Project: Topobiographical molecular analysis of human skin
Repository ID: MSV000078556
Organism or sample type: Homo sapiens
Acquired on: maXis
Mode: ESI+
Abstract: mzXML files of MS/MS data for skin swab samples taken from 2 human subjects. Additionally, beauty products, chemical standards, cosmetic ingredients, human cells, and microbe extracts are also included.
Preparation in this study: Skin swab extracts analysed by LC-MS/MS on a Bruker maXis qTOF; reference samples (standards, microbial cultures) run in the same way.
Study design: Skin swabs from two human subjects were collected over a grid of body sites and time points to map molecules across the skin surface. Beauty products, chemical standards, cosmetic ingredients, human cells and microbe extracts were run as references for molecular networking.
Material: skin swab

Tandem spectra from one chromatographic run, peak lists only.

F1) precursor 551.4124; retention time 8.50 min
Ion at 115.111, int. 0.195
Ion at 173.154, int. 0.374
Ion at 539.912, int. 0.474
Ion at 540.412, int. 0.512
Ion at 540.915, int. 0.282
Ion at 542.389, int. 0.607
Ion at 542.891, int. 0.299
Ion at 548.426, int. 0.469
Ion at 548.928, int. 0.771
Ion at 551.407, int. 1.000

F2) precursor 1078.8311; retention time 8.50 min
Ion at 115.115, int. 0.055
Ion at 117.095, int. 0.067
Ion at 173.158, int. 0.086
Ion at 220.089, int. 0.053
Ion at 361.835, int. 0.050
Ion at 369.224, int. 0.050
Ion at 572.403, int. 0.050
Ion at 639.474, int. 0.072
Ion at 871.679, int. 0.053
Ion at 1078.817, int. 1.000

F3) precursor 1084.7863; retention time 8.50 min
Ion at 284.817, int. 0.083
Ion at 681.137, int. 0.076
Ion at 960.670, int. 0.076
Ion at 1079.810, int. 0.155
Ion at 1079.855, int. 0.144
Ion at 1080.813, int. 0.284
Ion at 1081.819, int. 0.101
Ion at 1082.817, int. 0.083
Ion at 1082.864, int. 0.130
Ion at 1084.770, int. 1.000

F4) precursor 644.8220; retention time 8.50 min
Ion at 173.154, int. 0.269
Ion at 233.174, int. 0.255
Ion at 636.817, int. 0.248
Ion at 637.149, int. 0.338
Ion at 637.483, int. 0.256
Ion at 637.821, int. 0.229
Ion at 642.495, int. 0.736
Ion at 642.826, int. 1.000
Ion at 643.162, int. 0.662
Ion at 644.813, int. 0.735

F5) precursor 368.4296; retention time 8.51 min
Ion at 107.972, int. 0.110
Ion at 123.114, int. 0.110
Ion at 184.070, int. 0.133
Ion at 244.101, int. 0.110
Ion at 267.276, int. 0.110
Ion at 324.324, int. 0.116
Ion at 365.132, int. 0.156
Ion at 366.139, int. 1.000

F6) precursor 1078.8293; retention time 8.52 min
Ion at 115.115, int. 0.094
Ion at 173.154, int. 0.086
Ion at 231.188, int. 0.117
Ion at 231.216, int. 0.078
Ion at 336.334, int. 0.074
Ion at 343.025, int. 0.090
Ion at 349.262, int. 0.105
Ion at 409.026, int. 0.078
Ion at 1077.116, int. 0.102
Ion at 1078.815, int. 1.000

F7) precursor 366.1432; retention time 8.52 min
Ion at 144.968, int. 0.731
Ion at 243.100, int. 0.615
Ion at 244.106, int. 1.000
Ion at 363.292, int. 0.731

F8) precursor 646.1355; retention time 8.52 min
Ion at 117.090, int. 0.256
Ion at 173.152, int. 0.197
Ion at 637.150, int. 0.198
Ion at 638.464, int. 0.175
Ion at 638.803, int. 0.220
Ion at 642.825, int. 0.311
Ion at 643.156, int. 0.224
Ion at 644.144, int. 0.910
Ion at 644.478, int. 1.000
Ion at 646.129, int. 0.355

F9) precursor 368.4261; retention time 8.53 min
Ion at 107.966, int. 0.051
Ion at 129.054, int. 0.054
Ion at 132.987, int. 0.070
Ion at 133.101, int. 0.065
Ion at 232.085, int. 0.062
Ion at 232.888, int. 0.057
Ion at 243.206, int. 0.057
Ion at 339.745, int. 0.073
Ion at 366.138, int. 0.547
Ion at 368.423, int. 1.000

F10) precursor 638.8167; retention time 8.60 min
Ion at 115.110, int. 0.298
Ion at 117.091, int. 0.320
Ion at 173.153, int. 0.360
Ion at 233.175, int. 0.338
Ion at 269.719, int. 0.222
Ion at 298.741, int. 0.262
Ion at 327.758, int. 0.320
Ion at 328.260, int. 0.193
Ion at 636.813, int. 0.833
Ion at 637.151, int. 1.000

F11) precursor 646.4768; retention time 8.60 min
Ion at 173.153, int. 0.140
Ion at 638.464, int. 0.192
Ion at 639.138, int. 0.118
Ion at 642.819, int. 0.238
Ion at 643.160, int. 0.162
Ion at 643.490, int. 0.150
Ion at 644.143, int. 0.612
Ion at 644.476, int. 1.000
Ion at 644.812, int. 0.374
Ion at 646.469, int. 0.207

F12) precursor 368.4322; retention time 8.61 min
Ion at 107.968, int. 0.112
Ion at 207.133, int. 0.107
Ion at 244.103, int. 0.112
Ion at 254.046, int. 0.118
Ion at 263.093, int. 0.118
Ion at 324.326, int. 0.275
Ion at 336.254, int. 0.135
Ion at 343.213, int. 0.107
Ion at 365.801, int. 0.118
Ion at 366.141, int. 1.000

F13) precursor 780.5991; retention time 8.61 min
Ion at 117.090, int. 0.162
Ion at 137.108, int. 0.154
Ion at 173.151, int. 0.170
Ion at 380.242, int. 0.285
Ion at 389.255, int. 0.170
Ion at 679.463, int. 0.154
Ion at 773.566, int. 0.170
Ion at 778.581, int. 0.138
Ion at 778.920, int. 0.443
Ion at 780.592, int. 1.000

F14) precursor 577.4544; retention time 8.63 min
Ion at 115.114, int. 0.132
Ion at 173.151, int. 0.108
Ion at 233.172, int. 0.088
Ion at 298.742, int. 0.087
Ion at 568.935, int. 0.370
Ion at 569.437, int. 0.209
Ion at 569.937, int. 0.168
Ion at 571.414, int. 0.153
Ion at 571.913, int. 0.148
Ion at 577.448, int. 1.000

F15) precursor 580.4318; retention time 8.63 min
Ion at 173.151, int. 0.607
Ion at 272.194, int. 0.276
Ion at 568.931, int. 0.822
Ion at 569.435, int. 0.420
Ion at 569.931, int. 0.271
Ion at 571.405, int. 0.351
Ion at 577.446, int. 1.000
Ion at 577.951, int. 0.878
Ion at 578.448, int. 0.444
Ion at 580.426, int. 0.878

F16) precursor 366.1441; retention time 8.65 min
Ion at 105.034, int. 0.069
Ion at 129.986, int. 0.069
Ion at 223.039, int. 0.073
Ion at 243.093, int. 0.150
Ion at 279.936, int. 0.084
Ion at 336.874, int. 0.073
Ion at 347.247, int. 0.073
Ion at 364.142, int. 0.077
Ion at 364.381, int. 0.073
Ion at 366.139, int. 1.000

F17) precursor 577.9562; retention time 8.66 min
Ion at 173.154, int. 0.124
Ion at 243.174, int. 0.110
Ion at 269.718, int. 0.117
Ion at 298.737, int. 0.103
Ion at 568.933, int. 0.808
Ion at 569.435, int. 0.407
Ion at 569.941, int. 0.345
Ion at 571.412, int. 0.158
Ion at 571.913, int. 0.134
Ion at 577.949, int. 1.000

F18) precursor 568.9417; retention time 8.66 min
Ion at 115.109, int. 0.264
Ion at 117.092, int. 0.315
Ion at 173.153, int. 0.771
Ion at 175.134, int. 0.209
Ion at 231.197, int. 0.256
Ion at 269.718, int. 0.303
Ion at 270.220, int. 0.354
Ion at 298.738, int. 0.185
Ion at 301.224, int. 0.185
Ion at 568.934, int. 1.000

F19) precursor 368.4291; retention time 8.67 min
Ion at 189.160, int. 0.047
Ion at 234.185, int. 0.052
Ion at 269.964, int. 0.047
Ion at 277.030, int. 0.047
Ion at 286.918, int. 0.055
Ion at 318.134, int. 0.055
Ion at 327.081, int. 0.070
Ion at 365.144, int. 0.050
Ion at 366.138, int. 0.218
Ion at 368.424, int. 1.000

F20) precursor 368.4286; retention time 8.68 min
Ion at 175.954, int. 0.043
Ion at 229.198, int. 0.048
Ion at 261.255, int. 0.046
Ion at 284.809, int. 0.033
Ion at 365.132, int. 0.039
Ion at 366.142, int. 0.186
Ion at 368.424, int. 1.000

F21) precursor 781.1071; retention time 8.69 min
Ion at 115.111, int. 0.173
Ion at 117.091, int. 0.260
Ion at 173.153, int. 0.154
Ion at 186.129, int. 0.096
Ion at 233.175, int. 0.154
Ion at 774.568, int. 0.091
Ion at 778.583, int. 0.173
Ion at 778.915, int. 0.179
Ion at 779.256, int. 0.289
Ion at 781.096, int. 1.000

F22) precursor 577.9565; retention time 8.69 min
Ion at 115.112, int. 0.085
Ion at 173.154, int. 0.322
Ion at 231.196, int. 0.100
Ion at 269.720, int. 0.089
Ion at 568.935, int. 0.671
Ion at 569.435, int. 0.339
Ion at 569.935, int. 0.224
Ion at 571.413, int. 0.238
Ion at 571.912, int. 0.130
Ion at 577.949, int. 1.000

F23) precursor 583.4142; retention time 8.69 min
Ion at 115.112, int. 0.076
Ion at 173.152, int. 0.081
Ion at 571.411, int. 0.094
Ion at 571.909, int. 0.119
Ion at 572.415, int. 0.153
Ion at 579.925, int. 0.782
Ion at 580.425, int. 1.000
Ion at 580.928, int. 0.610
Ion at 581.425, int. 0.147
Ion at 583.409, int. 0.325

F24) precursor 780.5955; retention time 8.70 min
Ion at 115.110, int. 0.118
Ion at 117.090, int. 0.310
Ion at 173.151, int. 0.116
Ion at 233.175, int. 0.109
Ion at 621.411, int. 0.072
Ion at 679.462, int. 0.072
Ion at 772.066, int. 0.094
Ion at 778.576, int. 0.231
Ion at 778.908, int. 0.258
Ion at 780.591, int. 1.000

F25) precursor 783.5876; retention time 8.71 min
Ion at 173.155, int. 0.175
Ion at 233.175, int. 0.119
Ion at 447.296, int. 0.161
Ion at 780.233, int. 0.147
Ion at 780.588, int. 0.650
Ion at 780.904, int. 0.261
Ion at 781.099, int. 1.000
Ion at 781.245, int. 0.140
Ion at 781.599, int. 0.723
Ion at 781.911, int. 0.119

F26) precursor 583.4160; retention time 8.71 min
Ion at 115.111, int. 0.092
Ion at 173.154, int. 0.105
Ion at 272.195, int. 0.072
Ion at 301.222, int. 0.072
Ion at 571.416, int. 0.127
Ion at 571.917, int. 0.092
Ion at 579.925, int. 0.600
Ion at 580.428, int. 1.000
Ion at 580.928, int. 0.479
Ion at 581.434, int. 0.315

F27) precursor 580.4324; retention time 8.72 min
Ion at 115.112, int. 0.134
Ion at 173.153, int. 0.233
Ion at 568.934, int. 0.247
Ion at 569.433, int. 0.257
Ion at 569.940, int. 0.128
Ion at 571.409, int. 0.144
Ion at 577.445, int. 0.385
Ion at 577.951, int. 0.538
Ion at 578.449, int. 0.314
Ion at 580.425, int. 1.000

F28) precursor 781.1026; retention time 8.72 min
Ion at 115.112, int. 0.103
Ion at 117.092, int. 0.144
Ion at 137.106, int. 0.092
Ion at 173.155, int. 0.264
Ion at 195.149, int. 0.144
Ion at 365.137, int. 0.105
Ion at 778.570, int. 0.105
Ion at 778.912, int. 0.153
Ion at 779.583, int. 0.133
Ion at 781.097, int. 1.000

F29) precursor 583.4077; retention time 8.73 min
Ion at 173.156, int. 0.199
Ion at 214.160, int. 0.226
Ion at 301.215, int. 0.249
Ion at 301.724, int. 0.153
Ion at 571.407, int. 0.226
Ion at 579.929, int. 0.701
Ion at 580.430, int. 0.820
Ion at 580.923, int. 1.000
Ion at 581.433, int. 0.268
Ion at 583.402, int. 0.789

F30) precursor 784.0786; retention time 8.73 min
Ion at 115.112, int. 0.187
Ion at 780.233, int. 0.174
Ion at 780.586, int. 0.457
Ion at 781.095, int. 1.000
Ion at 781.229, int. 0.182
Ion at 781.594, int. 0.668
Ion at 782.087, int. 0.377
Ion at 782.219, int. 0.185
Ion at 782.571, int. 0.237
Ion at 784.071, int. 0.757

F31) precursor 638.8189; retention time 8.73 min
Ion at 115.112, int. 0.356
Ion at 117.091, int. 0.356
Ion at 173.151, int. 0.557
Ion at 231.196, int. 0.264
Ion at 233.174, int. 0.569
Ion at 250.200, int. 0.268
Ion at 270.220, int. 0.301
Ion at 272.199, int. 0.276
Ion at 636.817, int. 0.778
Ion at 637.147, int. 1.000

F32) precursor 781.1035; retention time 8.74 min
Ion at 117.091, int. 0.725
Ion at 173.153, int. 0.500
Ion at 175.133, int. 0.402
Ion at 233.176, int. 0.494
Ion at 505.332, int. 0.385
Ion at 563.382, int. 0.408
Ion at 778.582, int. 0.920
Ion at 778.910, int. 1.000
Ion at 779.249, int. 0.512
Ion at 779.583, int. 0.580

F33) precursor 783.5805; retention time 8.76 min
Ion at 115.113, int. 0.131
Ion at 117.091, int. 0.245
Ion at 173.154, int. 0.230
Ion at 780.234, int. 0.142
Ion at 780.593, int. 0.764
Ion at 780.907, int. 0.137
Ion at 781.094, int. 1.000
Ion at 781.596, int. 0.912
Ion at 781.883, int. 0.232
Ion at 783.573, int. 0.749

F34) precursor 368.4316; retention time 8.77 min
Ion at 107.985, int. 0.109
Ion at 184.888, int. 0.103
Ion at 188.988, int. 0.120
Ion at 200.154, int. 0.147
Ion at 214.972, int. 0.103
Ion at 226.958, int. 0.114
Ion at 283.845, int. 0.103
Ion at 324.325, int. 0.071
Ion at 366.138, int. 1.000

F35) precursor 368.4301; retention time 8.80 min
Ion at 180.989, int. 0.208
Ion at 198.969, int. 0.229
Ion at 262.120, int. 0.198
Ion at 271.204, int. 0.219
Ion at 353.779, int. 0.261
Ion at 365.139, int. 0.188
Ion at 366.137, int. 1.000

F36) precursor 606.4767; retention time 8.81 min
Ion at 173.154, int. 0.255
Ion at 327.763, int. 0.103
Ion at 365.146, int. 0.108
Ion at 405.322, int. 0.097
Ion at 597.963, int. 0.318
Ion at 598.454, int. 0.250
Ion at 598.957, int. 0.105
Ion at 600.429, int. 0.155
Ion at 600.949, int. 0.100
Ion at 606.468, int. 1.000

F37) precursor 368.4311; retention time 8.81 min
Ion at 141.118, int. 0.198
Ion at 158.963, int. 0.189
Ion at 173.135, int. 0.208
Ion at 175.962, int. 0.283
Ion at 219.205, int. 0.189
Ion at 282.955, int. 0.179
Ion at 365.148, int. 0.311
Ion at 366.137, int. 1.000
Ion at 366.227, int. 0.189

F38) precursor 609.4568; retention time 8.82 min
Ion at 115.111, int. 0.213
Ion at 173.154, int. 0.219
Ion at 597.962, int. 0.243
Ion at 598.460, int. 0.374
Ion at 598.960, int. 0.246
Ion at 600.428, int. 0.193
Ion at 606.469, int. 0.722
Ion at 606.969, int. 0.880
Ion at 607.472, int. 0.482
Ion at 609.448, int. 1.000

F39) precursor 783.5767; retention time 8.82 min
Ion at 173.152, int. 0.158
Ion at 365.138, int. 0.105
Ion at 447.297, int. 0.123
Ion at 780.588, int. 1.000
Ion at 780.899, int. 0.195
Ion at 781.098, int. 0.689
Ion at 781.241, int. 0.126
Ion at 781.595, int. 0.444
Ion at 781.882, int. 0.158
Ion at 783.569, int. 0.624

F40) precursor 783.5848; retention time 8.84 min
Ion at 115.111, int. 0.157
Ion at 117.091, int. 0.163
Ion at 173.152, int. 0.141
Ion at 174.161, int. 0.159
Ion at 780.227, int. 0.151
Ion at 780.588, int. 1.000
Ion at 780.902, int. 0.221
Ion at 781.093, int. 0.896
Ion at 781.592, int. 0.660
Ion at 781.888, int. 0.155

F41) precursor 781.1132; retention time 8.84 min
Ion at 115.114, int. 0.276
Ion at 117.091, int. 0.672
Ion at 173.153, int. 0.531
Ion at 233.174, int. 0.510
Ion at 429.290, int. 0.276
Ion at 621.425, int. 0.281
Ion at 778.588, int. 0.677
Ion at 778.916, int. 1.000
Ion at 779.249, int. 0.698
Ion at 779.591, int. 0.729

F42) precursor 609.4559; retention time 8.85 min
Ion at 173.153, int. 0.286
Ion at 231.194, int. 0.112
Ion at 597.957, int. 0.412
Ion at 598.459, int. 0.348
Ion at 598.960, int. 0.107
Ion at 600.438, int. 0.106
Ion at 606.470, int. 0.621
Ion at 606.972, int. 0.978
Ion at 607.471, int. 0.593
Ion at 609.449, int. 1.000

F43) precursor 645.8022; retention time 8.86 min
Ion at 117.093, int. 0.138
Ion at 173.153, int. 0.196
Ion at 637.149, int. 0.167
Ion at 638.801, int. 0.159
Ion at 642.487, int. 0.280
Ion at 642.826, int. 0.435
Ion at 643.160, int. 0.375
Ion at 643.499, int. 0.141
Ion at 644.144, int. 1.000
Ion at 645.796, int. 0.272

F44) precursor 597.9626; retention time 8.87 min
Ion at 117.092, int. 0.306
Ion at 173.154, int. 1.000
Ion at 231.195, int. 0.453
Ion at 233.174, int. 0.543
Ion at 269.719, int. 0.494
Ion at 272.197, int. 0.355
Ion at 298.742, int. 0.261
Ion at 299.245, int. 0.286
Ion at 327.760, int. 0.229
Ion at 385.805, int. 0.253

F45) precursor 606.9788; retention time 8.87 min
Ion at 115.112, int. 0.317
Ion at 117.091, int. 0.264
Ion at 173.153, int. 0.545
Ion at 269.718, int. 0.129
Ion at 298.741, int. 0.152
Ion at 597.955, int. 1.000
Ion at 598.456, int. 0.538
Ion at 598.958, int. 0.312
Ion at 600.430, int. 0.180
Ion at 600.932, int. 0.203

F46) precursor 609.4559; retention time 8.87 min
Ion at 115.111, int. 0.120
Ion at 173.153, int. 0.179
Ion at 597.953, int. 0.243
Ion at 598.459, int. 0.241
Ion at 598.960, int. 0.143
Ion at 600.434, int. 0.130
Ion at 606.468, int. 0.814
Ion at 606.970, int. 0.791
Ion at 607.472, int. 0.316
Ion at 609.448, int. 1.000

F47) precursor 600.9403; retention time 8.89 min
Ion at 115.110, int. 0.258
Ion at 173.154, int. 1.000
Ion at 231.196, int. 0.247
Ion at 243.176, int. 0.512
Ion at 269.723, int. 0.275
Ion at 301.219, int. 0.258
Ion at 597.958, int. 0.505
Ion at 598.455, int. 0.553
Ion at 598.959, int. 0.339
Ion at 600.937, int. 0.349

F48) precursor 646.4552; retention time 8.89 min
Ion at 173.153, int. 0.136
Ion at 638.470, int. 0.125
Ion at 638.798, int. 0.252
Ion at 639.139, int. 0.105
Ion at 642.829, int. 0.122
Ion at 643.161, int. 0.164
Ion at 643.492, int. 0.169
Ion at 644.144, int. 0.684
Ion at 644.476, int. 1.000
Ion at 644.811, int. 0.521

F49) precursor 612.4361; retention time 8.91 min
Ion at 173.154, int. 0.110
Ion at 231.196, int. 0.072
Ion at 243.175, int. 0.069
Ion at 600.431, int. 0.117
Ion at 600.936, int. 0.126
Ion at 608.947, int. 0.808
Ion at 609.448, int. 1.000
Ion at 609.952, int. 0.636
Ion at 610.453, int. 0.161
Ion at 612.428, int. 0.219

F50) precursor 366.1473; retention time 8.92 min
Ion at 96.880, int. 0.686
Ion at 141.118, int. 0.543
Ion at 144.069, int. 0.772
Ion at 152.061, int. 0.572
Ion at 163.076, int. 0.657
Ion at 214.964, int. 1.000
Ion at 243.100, int. 0.829
Ion at 261.117, int. 0.657
Ion at 364.233, int. 0.572

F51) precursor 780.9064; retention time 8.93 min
Ion at 115.074, int. 0.227
Ion at 117.091, int. 0.407
Ion at 157.122, int. 0.194
Ion at 175.133, int. 0.302
Ion at 233.176, int. 0.241
Ion at 409.263, int. 0.266
Ion at 778.579, int. 0.460
Ion at 778.915, int. 0.889
Ion at 779.249, int. 0.900
Ion at 780.902, int. 1.000

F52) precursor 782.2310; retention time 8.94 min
Ion at 115.113, int. 0.308
Ion at 117.092, int. 0.539
Ion at 173.153, int. 0.281
Ion at 233.172, int. 0.284
Ion at 778.914, int. 0.434
Ion at 779.251, int. 0.464
Ion at 779.591, int. 0.272
Ion at 780.236, int. 0.677
Ion at 780.582, int. 1.000
Ion at 782.229, int. 0.419

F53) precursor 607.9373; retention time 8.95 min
Ion at 115.111, int. 0.289
Ion at 173.153, int. 0.367
Ion at 174.157, int. 0.235
Ion at 269.721, int. 0.263
Ion at 597.958, int. 0.938
Ion at 598.456, int. 1.000
Ion at 598.955, int. 0.266
Ion at 600.435, int. 0.189
Ion at 600.941, int. 0.336
Ion at 605.463, int. 0.363

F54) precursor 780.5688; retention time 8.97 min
Ion at 117.090, int. 0.171
Ion at 137.106, int. 0.227
Ion at 157.120, int. 0.207
Ion at 175.131, int. 0.232
Ion at 233.176, int. 0.202
Ion at 505.341, int. 0.210
Ion at 737.501, int. 0.190
Ion at 778.581, int. 0.556
Ion at 778.914, int. 0.725
Ion at 780.579, int. 1.000

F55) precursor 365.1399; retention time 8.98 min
Ion at 105.034, int. 0.017
Ion at 107.966, int. 0.020
Ion at 139.106, int. 0.014
Ion at 163.073, int. 0.013
Ion at 214.957, int. 0.014
Ion at 243.098, int. 0.040
Ion at 248.769, int. 0.015
Ion at 298.067, int. 0.012
Ion at 323.068, int. 0.012
Ion at 365.135, int. 1.000

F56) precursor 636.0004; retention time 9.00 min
Ion at 115.113, int. 0.826
Ion at 117.092, int. 0.367
Ion at 173.153, int. 0.796
Ion at 233.175, int. 1.000
Ion at 272.705, int. 0.428
Ion at 298.740, int. 0.428
Ion at 327.756, int. 0.418
Ion at 472.863, int. 0.378
Ion at 626.968, int. 0.938
Ion at 627.480, int. 0.388

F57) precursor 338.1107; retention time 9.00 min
Ion at 177.097, int. 0.284
Ion at 184.886, int. 0.358
Ion at 189.086, int. 0.343
Ion at 251.177, int. 0.299
Ion at 257.263, int. 0.284
Ion at 282.958, int. 0.299
Ion at 338.108, int. 1.000

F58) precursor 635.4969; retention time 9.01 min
Ion at 115.111, int. 0.104
Ion at 117.090, int. 0.129
Ion at 173.154, int. 0.127
Ion at 233.174, int. 0.143
Ion at 269.719, int. 0.067
Ion at 626.979, int. 0.115
Ion at 627.476, int. 0.152
Ion at 627.968, int. 0.084
Ion at 629.936, int. 0.072
Ion at 635.488, int. 1.000

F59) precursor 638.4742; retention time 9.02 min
Ion at 117.091, int. 0.313
Ion at 173.152, int. 0.422
Ion at 233.170, int. 0.236
Ion at 626.974, int. 0.200
Ion at 629.453, int. 0.218
Ion at 635.489, int. 0.662
Ion at 635.992, int. 1.000
Ion at 636.493, int. 0.543
Ion at 636.816, int. 0.392
Ion at 638.470, int. 0.711

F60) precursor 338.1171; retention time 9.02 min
Ion at 113.089, int. 0.870
Ion at 184.890, int. 0.913
Ion at 191.123, int. 0.826
Ion at 260.125, int. 1.000
Ion at 270.177, int. 0.870

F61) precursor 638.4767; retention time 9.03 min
Ion at 117.091, int. 0.161
Ion at 173.154, int. 0.249
Ion at 233.172, int. 0.155
Ion at 298.740, int. 0.152
Ion at 626.980, int. 0.193
Ion at 627.478, int. 0.194
Ion at 635.490, int. 0.961
Ion at 635.990, int. 1.000
Ion at 636.495, int. 0.587
Ion at 638.468, int. 0.776

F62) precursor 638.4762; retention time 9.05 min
Ion at 115.111, int. 0.120
Ion at 173.154, int. 0.197
Ion at 231.196, int. 0.103
Ion at 626.975, int. 0.133
Ion at 627.479, int. 0.177
Ion at 629.455, int. 0.121
Ion at 635.490, int. 0.942
Ion at 635.993, int. 0.831
Ion at 636.493, int. 0.346
Ion at 638.471, int. 1.000

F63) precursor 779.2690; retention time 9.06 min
Ion at 108.087, int. 0.667
Ion at 117.092, int. 1.000
Ion at 175.132, int. 0.844
Ion at 233.174, int. 0.533
Ion at 447.297, int. 0.540
Ion at 505.333, int. 0.378
Ion at 563.375, int. 0.393
Ion at 621.414, int. 0.548
Ion at 679.460, int. 0.407
Ion at 774.892, int. 0.474

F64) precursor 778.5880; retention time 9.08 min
Ion at 108.085, int. 0.281
Ion at 117.091, int. 0.316
Ion at 157.121, int. 0.209
Ion at 175.134, int. 0.392
Ion at 447.293, int. 0.319
Ion at 505.338, int. 0.327
Ion at 563.378, int. 0.232
Ion at 679.470, int. 0.240
Ion at 774.886, int. 0.247
Ion at 778.582, int. 1.000

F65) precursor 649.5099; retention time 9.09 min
Ion at 337.106, int. 0.407
Ion at 365.129, int. 0.170
Ion at 645.801, int. 0.269
Ion at 646.132, int. 0.443
Ion at 646.457, int. 0.419
Ion at 646.806, int. 0.261
Ion at 647.132, int. 0.217
Ion at 647.441, int. 0.300
Ion at 647.779, int. 0.344
Ion at 649.505, int. 1.000

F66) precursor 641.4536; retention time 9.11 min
Ion at 115.110, int. 0.061
Ion at 173.154, int. 0.102
Ion at 629.960, int. 0.067
Ion at 636.817, int. 0.066
Ion at 637.153, int. 0.061
Ion at 637.969, int. 0.732
Ion at 638.470, int. 1.000
Ion at 638.970, int. 0.299
Ion at 639.470, int. 0.201
Ion at 641.447, int. 0.224

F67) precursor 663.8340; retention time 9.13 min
Ion at 117.091, int. 0.185
Ion at 173.155, int. 0.152
Ion at 656.497, int. 0.196
Ion at 656.827, int. 0.168
Ion at 657.491, int. 0.144
Ion at 658.479, int. 0.152
Ion at 658.819, int. 0.188
Ion at 661.836, int. 0.558
Ion at 662.171, int. 1.000
Ion at 663.826, int. 0.657

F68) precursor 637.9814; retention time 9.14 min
Ion at 115.112, int. 0.618
Ion at 117.091, int. 0.274
Ion at 173.154, int. 1.000
Ion at 175.134, int. 0.266
Ion at 185.134, int. 0.243
Ion at 214.155, int. 0.303
Ion at 231.195, int. 0.484
Ion at 233.174, int. 0.325
Ion at 243.177, int. 0.301
Ion at 272.199, int. 0.260

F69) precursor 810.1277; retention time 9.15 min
Ion at 115.113, int. 0.568
Ion at 117.091, int. 1.000
Ion at 173.153, int. 0.473
Ion at 233.177, int. 0.446
Ion at 243.166, int. 0.419
Ion at 562.377, int. 0.392
Ion at 668.155, int. 0.365
Ion at 807.571, int. 0.406
Ion at 808.511, int. 0.459
Ion at 808.599, int. 0.365

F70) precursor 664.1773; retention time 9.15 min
Ion at 115.111, int. 0.200
Ion at 117.090, int. 0.249
Ion at 173.154, int. 0.228
Ion at 175.134, int. 0.179
Ion at 656.496, int. 0.278
Ion at 657.808, int. 0.188
Ion at 658.147, int. 0.179
Ion at 661.836, int. 0.431
Ion at 662.175, int. 1.000
Ion at 662.509, int. 0.442

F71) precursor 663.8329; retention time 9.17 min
Ion at 115.114, int. 0.165
Ion at 117.091, int. 0.139
Ion at 175.132, int. 0.139
Ion at 337.103, int. 0.135
Ion at 656.158, int. 0.224
Ion at 656.502, int. 0.194
Ion at 656.831, int. 0.162
Ion at 661.839, int. 0.669
Ion at 662.170, int. 0.555
Ion at 663.823, int. 1.000

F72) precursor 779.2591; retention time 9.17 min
Ion at 117.091, int. 0.298
Ion at 175.134, int. 0.298
Ion at 233.176, int. 0.420
Ion at 447.292, int. 0.351
Ion at 563.373, int. 0.245
Ion at 621.409, int. 0.261
Ion at 737.503, int. 0.351
Ion at 773.249, int. 0.269
Ion at 774.563, int. 0.245
Ion at 779.252, int. 1.000

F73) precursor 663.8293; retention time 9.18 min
Ion at 115.112, int. 0.157
Ion at 173.155, int. 0.188
Ion at 269.716, int. 0.127
Ion at 656.165, int. 0.199
Ion at 656.495, int. 0.332
Ion at 656.830, int. 0.195
Ion at 658.146, int. 0.155
Ion at 661.841, int. 0.585
Ion at 662.174, int. 0.643
Ion at 663.825, int. 1.000

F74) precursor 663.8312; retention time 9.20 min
Ion at 117.091, int. 0.191
Ion at 173.153, int. 0.181
Ion at 656.159, int. 0.135
Ion at 656.496, int. 0.209
Ion at 656.836, int. 0.245
Ion at 657.814, int. 0.181
Ion at 658.152, int. 0.170
Ion at 661.838, int. 0.659
Ion at 662.174, int. 0.740
Ion at 663.825, int. 1.000

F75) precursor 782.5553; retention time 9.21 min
Ion at 621.412, int. 0.213
Ion at 679.464, int. 0.252
Ion at 778.920, int. 0.369
Ion at 779.251, int. 0.362
Ion at 779.580, int. 0.289
Ion at 779.901, int. 0.200
Ion at 780.238, int. 0.602
Ion at 780.570, int. 1.000
Ion at 780.900, int. 0.897
Ion at 782.552, int. 0.347

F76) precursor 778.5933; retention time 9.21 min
Ion at 115.075, int. 0.240
Ion at 117.091, int. 0.533
Ion at 157.105, int. 0.217
Ion at 175.134, int. 0.262
Ion at 233.176, int. 0.256
Ion at 505.331, int. 0.246
Ion at 679.463, int. 0.249
Ion at 773.236, int. 0.256
Ion at 774.563, int. 0.211
Ion at 778.584, int. 1.000

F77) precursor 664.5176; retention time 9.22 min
Ion at 115.113, int. 0.262
Ion at 117.092, int. 0.189
Ion at 173.155, int. 0.376
Ion at 233.175, int. 0.249
Ion at 656.497, int. 0.479
Ion at 658.150, int. 0.252
Ion at 661.840, int. 0.862
Ion at 662.172, int. 1.000
Ion at 662.506, int. 0.837
Ion at 662.839, int. 0.251

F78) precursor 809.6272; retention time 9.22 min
Ion at 115.112, int. 0.779
Ion at 117.092, int. 0.323
Ion at 173.154, int. 1.000
Ion at 174.153, int. 0.488
Ion at 175.133, int. 0.425
Ion at 231.196, int. 0.417
Ion at 291.211, int. 0.276
Ion at 365.140, int. 0.252
Ion at 369.797, int. 0.260
Ion at 603.407, int. 0.268

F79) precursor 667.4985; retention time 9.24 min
Ion at 117.090, int. 0.149
Ion at 173.155, int. 0.230
Ion at 656.502, int. 0.118
Ion at 663.822, int. 0.173
Ion at 664.509, int. 1.000
Ion at 665.012, int. 0.736
Ion at 665.147, int. 0.183
Ion at 665.509, int. 0.346
Ion at 665.810, int. 0.150
Ion at 667.490, int. 0.641

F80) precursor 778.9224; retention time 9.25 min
Ion at 117.093, int. 0.419
Ion at 233.176, int. 0.344
Ion at 291.215, int. 0.241
Ion at 355.071, int. 0.454
Ion at 447.288, int. 0.285
Ion at 563.373, int. 0.251
Ion at 621.424, int. 0.299
Ion at 737.509, int. 0.371
Ion at 777.247, int. 0.265
Ion at 778.916, int. 1.000

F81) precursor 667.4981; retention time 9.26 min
Ion at 173.154, int. 0.181
Ion at 655.995, int. 0.118
Ion at 656.501, int. 0.109
Ion at 663.822, int. 0.104
Ion at 664.159, int. 0.102
Ion at 664.511, int. 1.000
Ion at 665.012, int. 0.864
Ion at 665.140, int. 0.090
Ion at 665.516, int. 0.327
Ion at 667.490, int. 0.703

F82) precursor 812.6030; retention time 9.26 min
Ion at 115.112, int. 0.088
Ion at 117.093, int. 0.064
Ion at 173.154, int. 0.142
Ion at 231.198, int. 0.064
Ion at 233.173, int. 0.120
Ion at 234.176, int. 0.054
Ion at 809.615, int. 0.746
Ion at 810.119, int. 0.765
Ion at 810.619, int. 0.527
Ion at 812.594, int. 1.000

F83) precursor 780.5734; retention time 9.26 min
Ion at 115.076, int. 0.178
Ion at 117.091, int. 0.333
Ion at 137.109, int. 0.161
Ion at 233.172, int. 0.316
Ion at 447.290, int. 0.192
Ion at 563.375, int. 0.240
Ion at 621.418, int. 0.188
Ion at 778.583, int. 0.731
Ion at 778.915, int. 0.860
Ion at 780.571, int. 1.000

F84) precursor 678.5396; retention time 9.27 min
Ion at 337.107, int. 0.553
Ion at 338.112, int. 0.109
Ion at 365.136, int. 1.000
Ion at 366.141, int. 0.125
Ion at 647.762, int. 0.097
Ion at 663.450, int. 0.113
Ion at 674.977, int. 0.117
Ion at 675.464, int. 0.206
Ion at 675.974, int. 0.230
Ion at 676.499, int. 0.105

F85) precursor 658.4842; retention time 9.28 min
Ion at 115.111, int. 0.378
Ion at 117.092, int. 0.428
Ion at 173.154, int. 0.765
Ion at 231.197, int. 0.369
Ion at 233.173, int. 0.342
Ion at 269.719, int. 0.423
Ion at 656.000, int. 0.432
Ion at 656.165, int. 0.720
Ion at 656.498, int. 1.000
Ion at 658.480, int. 0.378

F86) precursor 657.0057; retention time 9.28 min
Ion at 115.114, int. 0.553
Ion at 117.092, int. 0.742
Ion at 173.153, int. 1.000
Ion at 231.197, int. 0.481
Ion at 233.173, int. 0.844
Ion at 269.723, int. 0.296
Ion at 289.235, int. 0.320
Ion at 328.763, int. 0.330
Ion at 356.780, int. 0.296
Ion at 656.999, int. 0.612

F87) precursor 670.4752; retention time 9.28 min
Ion at 115.112, int. 0.072
Ion at 173.156, int. 0.043
Ion at 369.266, int. 0.037
Ion at 503.354, int. 0.036
Ion at 658.477, int. 0.053
Ion at 666.989, int. 0.941
Ion at 667.490, int. 1.000
Ion at 667.992, int. 0.617
Ion at 668.494, int. 0.245
Ion at 670.472, int. 0.328

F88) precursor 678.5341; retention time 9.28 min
Ion at 173.156, int. 0.174
Ion at 283.256, int. 0.151
Ion at 337.105, int. 0.520
Ion at 338.108, int. 0.174
Ion at 365.136, int. 1.000
Ion at 366.140, int. 0.159
Ion at 674.979, int. 0.116
Ion at 675.468, int. 0.155
Ion at 675.981, int. 0.194
Ion at 678.529, int. 0.721

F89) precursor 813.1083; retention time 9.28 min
Ion at 115.112, int. 0.149
Ion at 117.093, int. 0.135
Ion at 173.153, int. 0.192
Ion at 231.197, int. 0.158
Ion at 233.180, int. 0.084
Ion at 669.454, int. 0.084
Ion at 809.611, int. 0.761
Ion at 810.115, int. 1.000
Ion at 810.619, int. 0.876
Ion at 811.122, int. 0.312

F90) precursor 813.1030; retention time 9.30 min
Ion at 115.111, int. 0.067
Ion at 117.090, int. 0.090
Ion at 173.154, int. 0.129
Ion at 233.176, int. 0.072
Ion at 809.613, int. 0.478
Ion at 810.118, int. 1.000
Ion at 810.359, int. 0.075
Ion at 810.619, int. 0.499
Ion at 811.117, int. 0.298
Ion at 813.096, int. 0.324

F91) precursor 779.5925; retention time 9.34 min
Ion at 108.085, int. 0.782
Ion at 117.091, int. 0.807
Ion at 175.135, int. 0.460
Ion at 233.174, int. 0.943
Ion at 389.253, int. 0.710
Ion at 447.293, int. 0.879
Ion at 679.466, int. 0.645
Ion at 773.244, int. 0.444
Ion at 774.562, int. 0.718
Ion at 779.583, int. 1.000

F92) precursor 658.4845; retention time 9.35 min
Ion at 117.091, int. 0.157
Ion at 173.153, int. 0.319
Ion at 233.173, int. 0.261
Ion at 269.717, int. 0.221
Ion at 298.741, int. 0.154
Ion at 655.993, int. 0.145
Ion at 656.163, int. 0.404
Ion at 656.495, int. 1.000
Ion at 656.831, int. 0.276
Ion at 658.477, int. 0.153

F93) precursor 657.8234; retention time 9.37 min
Ion at 115.112, int. 0.365
Ion at 117.091, int. 0.319
Ion at 173.152, int. 0.642
Ion at 175.133, int. 0.270
Ion at 233.174, int. 0.663
Ion at 298.739, int. 0.263
Ion at 327.764, int. 0.302
Ion at 356.780, int. 0.246
Ion at 656.005, int. 0.242
Ion at 656.165, int. 1.000

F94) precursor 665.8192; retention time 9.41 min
Ion at 117.091, int. 0.123
Ion at 173.153, int. 0.144
Ion at 656.499, int. 0.115
Ion at 658.146, int. 0.189
Ion at 662.174, int. 0.248
Ion at 662.507, int. 0.341
Ion at 662.841, int. 0.206
Ion at 663.490, int. 0.737
Ion at 663.823, int. 1.000
Ion at 664.160, int. 0.638

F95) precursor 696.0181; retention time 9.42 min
Ion at 115.111, int. 0.058
Ion at 173.153, int. 0.085
Ion at 231.195, int. 0.098
Ion at 280.266, int. 0.070
Ion at 685.014, int. 0.083
Ion at 692.653, int. 0.179
Ion at 693.014, int. 0.062
Ion at 693.530, int. 1.000
Ion at 693.659, int. 0.172
Ion at 694.029, int. 0.668

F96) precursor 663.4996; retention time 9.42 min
Ion at 117.091, int. 0.217
Ion at 173.153, int. 0.185
Ion at 233.174, int. 0.153
Ion at 656.162, int. 0.269
Ion at 656.499, int. 0.216
Ion at 656.831, int. 0.226
Ion at 657.814, int. 0.149
Ion at 658.151, int. 0.137
Ion at 658.482, int. 0.164
Ion at 661.837, int. 1.000

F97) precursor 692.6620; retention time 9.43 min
Ion at 173.155, int. 0.369
Ion at 280.262, int. 0.327
Ion at 281.266, int. 0.224
Ion at 298.278, int. 0.224
Ion at 365.143, int. 0.194
Ion at 667.126, int. 0.160
Ion at 684.999, int. 0.316
Ion at 685.040, int. 0.152
Ion at 689.557, int. 0.179
Ion at 692.654, int. 1.000

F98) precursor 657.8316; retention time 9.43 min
Ion at 115.111, int. 0.568
Ion at 117.091, int. 0.458
Ion at 173.153, int. 0.636
Ion at 175.133, int. 0.322
Ion at 233.175, int. 0.737
Ion at 270.226, int. 0.284
Ion at 298.738, int. 0.364
Ion at 327.762, int. 0.508
Ion at 414.815, int. 0.263
Ion at 656.164, int. 1.000

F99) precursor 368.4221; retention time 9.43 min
Ion at 107.967, int. 0.057
Ion at 252.881, int. 0.067
Ion at 324.338, int. 0.124
Ion at 366.140, int. 0.314
Ion at 368.424, int. 1.000

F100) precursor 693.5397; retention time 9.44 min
Ion at 115.112, int. 0.551
Ion at 117.092, int. 0.713
Ion at 173.153, int. 0.985
Ion at 231.193, int. 0.507
Ion at 233.176, int. 0.426
Ion at 280.259, int. 0.743
Ion at 308.295, int. 0.441
Ion at 365.133, int. 0.588
Ion at 685.016, int. 1.000
Ion at 686.523, int. 0.485
